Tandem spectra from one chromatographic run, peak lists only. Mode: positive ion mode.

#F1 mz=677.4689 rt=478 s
{528.3014, 4.31} | {495.2838, 2.43} | {377.2705, 13.93} | {369.1877, 2.14} | {325.2055, 3.65} | {325.1645, 2.47} | {325.1173, 3.68} | {324.1989, 23.44} | {323.1944, 100.00} | {323.1508, 8.11} | {322.2747, 2.32} | {321.1290, 2.14} | {262.1493, 2.91} | {254.0980, 2.14} | {233.1202, 2.25} | {216.0385, 2.65} | {199.1083, 2.28} | {184.0763, 6.34} | {166.9395, 2.10} | {163.1162, 2.98} | {134.0632, 2.95} | {104.1116, 2.51}

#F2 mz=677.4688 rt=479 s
{675.4534, 4.06} | {562.8127, 3.42} | {378.2372, 3.37} | {377.2614, 11.27} | {367.1682, 3.11} | {325.1960, 4.53} | {324.1963, 19.17} | {323.2632, 4.42} | {323.1948, 100.00} | {323.1532, 8.84} | {321.2396, 8.69} | {312.3327, 4.27} | {309.1075, 3.00} | {305.1541, 3.58} | {284.2266, 3.11} | {263.1213, 3.05} | {263.0878, 3.05} | {218.1556, 3.21} | {214.1147, 4.06} | {184.0763, 16.43} | {172.1218, 3.21} | {104.1147, 3.32}

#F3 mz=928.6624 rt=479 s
{592.3105, 2.68} | {576.4108, 4.37} | {575.3845, 23.75} | {574.3803, 100.00} | {574.3005, 4.28} | {572.3126, 3.46} | {571.2785, 4.72} | {570.2659, 4.03} | {548.2905, 3.72} | {526.3000, 3.81} | {516.3181, 4.76} | {515.3075, 14.03} | {508.3069, 2.68} | {475.2733, 2.99} | {421.2754, 2.68} | {378.2674, 5.54} | {377.2675, 4.03} | {222.1958, 2.64} | {186.0113, 3.20} | {184.0720, 3.59} | {154.0289, 3.33} | {104.1094, 13.42}

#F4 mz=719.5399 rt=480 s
{578.5195, 3.27} | {577.5154, 4.13} | {379.2625, 2.67} | {378.2679, 22.64} | {377.2642, 100.00} | {377.2120, 2.86} | {367.2701, 2.23} | {367.2395, 5.22} | {366.2668, 10.14} | {365.2652, 22.47} | {184.0751, 19.48} | {111.1195, 2.03}

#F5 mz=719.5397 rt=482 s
{578.5169, 3.36} | {577.5134, 18.75} | {540.4532, 2.28} | {379.2728, 2.60} | {378.2706, 22.45} | {377.2650, 100.00} | {368.2351, 2.95} | {367.2929, 2.19} | {367.2301, 3.49} | {367.1376, 3.49} | {366.2687, 10.94} | {365.2628, 27.05} | {313.2811, 2.54} | {282.2869, 2.31} | {235.0391, 2.25} | {211.0938, 2.13} | {184.0738, 26.61} | {177.1063, 2.25} | {174.0862, 2.28} | {169.0274, 2.13} | {135.0035, 3.81} | {132.1028, 2.22}

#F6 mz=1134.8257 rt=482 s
{782.5550, 12.68} | {781.5554, 57.57} | {780.5505, 100.00} | {722.4740, 4.05} | {721.4845, 5.40} | {535.2819, 4.45} | {497.3363, 4.11} | {482.2139, 3.91} | {440.3238, 4.86}

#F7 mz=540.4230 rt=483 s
{540.4156, 16.00} | {367.3131, 6.82} | {366.3368, 12.21} | {351.1741, 6.44} | {341.3281, 25.85} | {340.3185, 100.00} | {311.2861, 8.90} | {300.2883, 7.57} | {295.1506, 5.87} | {284.3015, 7.01} | {284.2552, 7.39} | {284.1899, 7.76} | {283.2606, 82.76} | {204.9804, 8.52} | {197.1238, 7.48} | {155.0116, 6.35} | {149.1351, 6.63} | {146.0300, 7.29} | {140.0744, 11.08} | {123.1189, 26.61} | {102.0907, 9.28} | {81.0744, 5.97}

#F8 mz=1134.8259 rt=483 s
{784.5897, 4.18} | {782.5616, 10.37} | {781.5583, 32.91} | {780.5499, 100.00} | {780.4452, 5.22} | {779.5818, 3.80} | {722.4749, 5.22} | {714.2872, 3.99} | {600.3994, 4.83} | {177.1140, 4.25}

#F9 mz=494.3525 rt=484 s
{492.4185, 5.56} | {478.3081, 6.14} | {421.3159, 6.64} | {420.2032, 5.81} | {340.3556, 19.75} | {331.1576, 5.23} | {330.1604, 5.73} | {323.3490, 26.73} | {322.3467, 100.00} | {313.2663, 5.89} | {240.0966, 5.40} | {229.1524, 6.30} | {184.0745, 57.86} | {155.0071, 9.46} | {141.0746, 11.54} | {140.0721, 62.55} | {136.0709, 5.89} | {135.1202, 6.56} | {126.0046, 5.15} | {104.1102, 13.78} | {86.1009, 5.31} | {84.0842, 5.23}

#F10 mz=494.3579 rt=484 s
{476.3414, 5.84} | {427.2831, 4.08} | {421.3210, 3.09} | {348.2851, 3.04} | {341.3567, 5.27} | {340.3557, 15.61} | {331.1759, 3.04} | {323.3473, 24.44} | {322.3448, 100.00} | {184.0734, 19.08} | {183.1057, 3.13} | {163.1120, 2.94} | {156.9468, 3.23} | {155.0142, 13.81} | {141.0746, 3.56} | {140.0712, 42.94} | {134.0287, 3.32} | {119.0547, 2.89} | {105.0810, 2.80} | {104.1094, 4.89} | {98.9871, 10.21} | {97.1080, 3.27}

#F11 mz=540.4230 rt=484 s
{540.4164, 15.94} | {537.3256, 6.96} | {428.2533, 5.20} | {367.3242, 5.12} | {366.3325, 6.46} | {342.3312, 4.86} | {341.3253, 20.80} | {340.3167, 100.00} | {337.2727, 5.12} | {325.1956, 5.29} | {300.2764, 5.96} | {285.2584, 7.72} | {283.2627, 42.70} | {275.1180, 5.12} | {239.2288, 4.86} | {185.0769, 5.45} | {137.1477, 5.20} | {135.1205, 6.04} | {123.1189, 19.04} | {102.0971, 37.92} | {102.0583, 5.45} | {95.0928, 7.30}

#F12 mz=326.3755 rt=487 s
{326.3758, 100.00} | {224.8821, 2.69} | {188.2250, 2.42} | {187.2253, 14.03} | {186.2230, 90.53} | {184.2077, 7.46} | {184.1660, 2.31}

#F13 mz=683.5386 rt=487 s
{411.3596, 2.19} | {378.2674, 4.52} | {377.2682, 4.36} | {355.2589, 3.88} | {354.2693, 21.47} | {353.2650, 100.00} | {353.2111, 3.09} | {353.1526, 2.00} | {352.2471, 3.78} | {351.2573, 10.21} | {331.2289, 2.99} | {327.1435, 4.14} | {267.2711, 2.29} | {215.1304, 2.07} | {209.0749, 2.10} | {195.1067, 2.16} | {186.0736, 2.16} | {184.0667, 2.58} | {181.0462, 2.04}

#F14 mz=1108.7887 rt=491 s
{783.5625, 2.17} | {782.5524, 13.02} | {781.5517, 51.90} | {780.5494, 100.00} | {722.4774, 5.40} | {721.4754, 4.99} | {597.4844, 2.18} | {453.2291, 2.05}

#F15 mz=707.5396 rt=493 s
{379.2758, 8.37} | {378.2672, 22.09} | {377.2634, 100.00} | {374.2128, 2.59} | {354.2679, 3.73} | {353.2635, 18.07}

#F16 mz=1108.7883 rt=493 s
{783.5605, 3.55} | {782.5593, 9.09} | {781.5548, 37.11} | {780.5527, 100.00} | {780.4678, 2.95} | {780.3605, 3.31} | {778.9707, 2.63} | {754.5548, 3.23} | {721.4748, 11.76} | {562.7988, 2.75} | {536.3134, 2.63} | {455.2421, 3.27} | {454.2422, 3.23} | {453.2315, 16.46} | {446.1228, 2.31} | {373.1454, 3.35} | {147.1024, 2.55} | {146.9847, 2.55}

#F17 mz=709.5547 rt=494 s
{381.2860, 2.48} | {380.2837, 16.39} | {379.2799, 77.44} | {378.2681, 10.85} | {377.2651, 48.07} | {355.2723, 2.74} | {354.2682, 22.97} | {353.2647, 100.00}

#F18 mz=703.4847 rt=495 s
{379.2778, 14.17} | {377.2644, 58.79} | {375.2171, 4.50} | {374.2118, 28.86} | {373.2103, 100.00} | {353.2613, 9.18} | {351.2277, 9.67} | {349.2181, 2.70} | {265.2511, 4.39} | {239.2378, 4.46} | {185.0846, 2.23} | {184.0742, 50.10} | {180.0733, 2.32} | {109.1057, 2.27}

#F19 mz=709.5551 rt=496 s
{381.2846, 3.00} | {380.2833, 20.14} | {379.2794, 79.64} | {377.2653, 5.64} | {355.2708, 3.26} | {354.2673, 19.13} | {353.2642, 100.00}

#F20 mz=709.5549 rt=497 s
{381.2870, 2.25} | {380.2834, 19.26} | {379.2803, 83.20} | {377.2654, 5.04} | {355.2711, 3.19} | {354.2680, 19.53} | {353.2647, 100.00}

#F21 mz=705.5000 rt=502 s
{379.2797, 88.67} | {379.1811, 3.38} | {377.2743, 2.65} | {367.2031, 2.70} | {367.0647, 3.20} | {353.2630, 35.55} | {352.2452, 4.81} | {350.2115, 28.47} | {349.2676, 9.40} | {349.2088, 100.00} | {348.2158, 2.74} | {348.0359, 3.06} | {285.2381, 2.83} | {276.0650, 3.06} | {222.1195, 2.74} | {195.1034, 2.56} | {194.0863, 2.83} | {184.0732, 39.62}

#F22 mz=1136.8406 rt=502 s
{957.2183, 2.84} | {784.4802, 2.84} | {782.5696, 13.95} | {781.5544, 49.85} | {781.4414, 2.84} | {780.6769, 2.89} | {780.5521, 100.00} | {722.4702, 5.48} | {721.4695, 10.24} | {704.4731, 4.31} | {425.1295, 6.32} | {423.2153, 4.02} | {351.2315, 2.79} | {265.2440, 3.13} | {190.1559, 3.09} | {184.0780, 6.85} | {101.0569, 2.84}

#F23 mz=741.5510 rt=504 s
{603.5287, 4.06} | {413.2160, 3.14} | {383.2910, 4.85} | {382.2892, 19.26} | {381.2867, 76.90} | {380.2844, 100.00} | {379.2804, 57.47} | {265.2503, 3.74}

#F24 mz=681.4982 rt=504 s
{679.4238, 13.05} | {443.2148, 4.82} | {385.2811, 3.73} | {379.2799, 14.72} | {351.2987, 4.18} | {351.2101, 5.66} | {335.1811, 3.92} | {327.2247, 5.27} | {326.2157, 23.02} | {325.2112, 100.00} | {325.1297, 9.20} | {268.0573, 4.44} | {235.1370, 5.21} | {205.0467, 4.57} | {184.0774, 8.87} | {165.0917, 3.79} | {164.0851, 4.05} | {147.0892, 3.86} | {139.0730, 3.73} | {137.0587, 4.37}

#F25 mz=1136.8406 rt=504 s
{785.4135, 2.55} | {782.5544, 15.36} | {781.5521, 34.42} | {780.5506, 100.00} | {780.4362, 4.84} | {780.3967, 2.59} | {721.4748, 5.85} | {599.4989, 2.32} | {425.1387, 3.56} | {379.2817, 2.35} | {313.1420, 2.19} | {184.0864, 2.19} | {113.0611, 2.25} | {86.1022, 2.19}

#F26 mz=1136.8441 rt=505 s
{806.5560, 2.50} | {805.5725, 2.31} | {787.4313, 2.09} | {784.5930, 2.03} | {782.5557, 14.40} | {781.5533, 48.00} | {780.5526, 100.00} | {722.4856, 4.21} | {721.4846, 3.61} | {721.4492, 4.24} | {597.4851, 2.75} | {453.2326, 2.25} | {425.1367, 3.67} | {421.2597, 3.29}

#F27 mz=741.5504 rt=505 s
{603.5358, 9.75} | {601.5101, 2.42} | {413.2113, 3.40} | {386.2563, 2.06} | {385.2695, 4.32} | {385.1752, 2.98} | {383.2973, 2.23} | {382.2890, 26.95} | {381.2866, 86.77} | {380.2837, 100.00} | {379.2808, 60.64} | {339.2868, 2.23} | {265.2562, 3.88} | {247.2434, 2.36} | {184.0713, 3.37}

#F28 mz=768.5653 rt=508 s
{766.5753, 2.63} | {765.5271, 2.27} | {628.5418, 4.81} | {627.5369, 16.03} | {625.5179, 2.74} | {413.2715, 2.63} | {409.2703, 6.78} | {379.2713, 4.18} | {341.3046, 9.36} | {299.2164, 2.22} | {267.1262, 2.60} | {235.1524, 2.22} | {203.1779, 3.42} | {187.0384, 4.54} | {185.0781, 8.37} | {184.0736, 100.00} | {177.1088, 3.88} | {169.0275, 25.10} | {149.1091, 2.68} | {118.0893, 2.19} | {113.0034, 5.11} | {97.1058, 2.38}

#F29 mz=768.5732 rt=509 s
{765.5385, 2.10} | {629.5503, 5.16} | {628.5318, 8.06} | {627.5328, 11.63} | {454.2321, 2.85} | {413.2655, 3.16} | {413.1219, 2.07} | {411.1635, 2.10} | {409.2626, 2.51} | {379.2784, 3.55} | {341.3035, 5.57} | {297.1098, 2.12} | {239.2344, 2.44} | {185.0779, 5.72} | {184.0750, 100.00} | {169.0262, 13.29} | {164.0140, 2.65} | {113.0042, 7.35} | {104.1108, 2.10}

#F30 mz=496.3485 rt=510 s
{418.2682, 5.63} | {288.1936, 7.51} | {257.1514, 7.60} | {253.1013, 6.80} | {251.1346, 5.28} | {209.0775, 5.10} | {193.2024, 6.17} | {193.0856, 5.73} | {185.0789, 7.24} | {184.0739, 34.89} | {181.0980, 5.28} | {167.0778, 6.44} | {163.0800, 5.99} | {151.1542, 5.55} | {149.1384, 6.35} | {141.0745, 12.70} | {140.0713, 100.00} | {135.0111, 5.81} | {125.0027, 6.53} | {104.1121, 9.48}

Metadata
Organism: Mus musculus
Mass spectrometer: maXis 4G
Treatment: taurocholic acid gavage
Extract: methanol-water (7:3)
Material: stomach
Title: Bile acids gavage experiment
